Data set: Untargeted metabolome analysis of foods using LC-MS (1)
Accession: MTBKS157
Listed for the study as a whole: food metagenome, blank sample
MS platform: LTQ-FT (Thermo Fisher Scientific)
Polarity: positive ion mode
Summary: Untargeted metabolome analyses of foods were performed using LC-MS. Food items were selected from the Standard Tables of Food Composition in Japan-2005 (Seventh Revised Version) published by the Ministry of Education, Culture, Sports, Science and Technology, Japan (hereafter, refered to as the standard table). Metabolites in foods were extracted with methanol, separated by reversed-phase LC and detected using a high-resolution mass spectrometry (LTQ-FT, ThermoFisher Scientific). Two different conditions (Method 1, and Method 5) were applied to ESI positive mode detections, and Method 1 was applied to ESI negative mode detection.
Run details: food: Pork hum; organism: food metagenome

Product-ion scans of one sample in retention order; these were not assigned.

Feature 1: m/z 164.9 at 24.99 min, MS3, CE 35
{"ions": [[129.0, 29], [146.8, 100]]}

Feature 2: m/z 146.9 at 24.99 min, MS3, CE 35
{"ions": [[69.0, 100], [101.0, 41], [111.0, 12], [128.6, 8]]}

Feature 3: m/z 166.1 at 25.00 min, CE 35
{"ions": [[120.0, 100], [148.9, 9]]}

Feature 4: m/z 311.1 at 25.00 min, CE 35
{"ions": [[293.1, 100]]}

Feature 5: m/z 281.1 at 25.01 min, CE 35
{"ions": [[120.0, 100], [136.1, 5], [182.1, 15], [235.1, 4], [263.1, 16], [264.2, 8], [271.9, 7]]}

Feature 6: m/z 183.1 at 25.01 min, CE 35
{"ions": [[129.0, 10], [141.9, 6], [146.9, 43], [164.9, 100]]}

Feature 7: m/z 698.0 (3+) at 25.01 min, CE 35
{"ions": [[498.4, 3], [599.2, 6], [677.0, 7], [680.4, 5], [686.1, 13], [686.7, 4], [778.9, 3], [779.9, 4], [780.6, 4], [789.1, 100], [790.1, 3], [853.3, 7], [917.7, 8], [1868.8, 7], [1900.9, 8], [1923.4, 4], [1938.1, 4], [1942.1, 4], [1946.8, 11], [1952.4, 4], [1958.7, 6], [1964.6, 6], [1966.0, 5], [1968.0, 54], [1969.2, 4], [1984.9, 5], [1990.8, 76], [1991.5, 17]]}

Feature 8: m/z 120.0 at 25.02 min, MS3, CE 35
{"ions": [[92.9, 100], [102.9, 82]]}

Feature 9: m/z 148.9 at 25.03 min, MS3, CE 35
{"ions": [[107.1, 26], [131.0, 100]]}

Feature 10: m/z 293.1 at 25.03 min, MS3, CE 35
{"ions": [[182.1, 23], [247.1, 100], [275.1, 29]]}

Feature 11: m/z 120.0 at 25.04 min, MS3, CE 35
{"ions": [[93.0, 100]]}

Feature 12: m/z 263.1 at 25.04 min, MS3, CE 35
{"ions": [[120.3, 22], [235.0, 100]]}
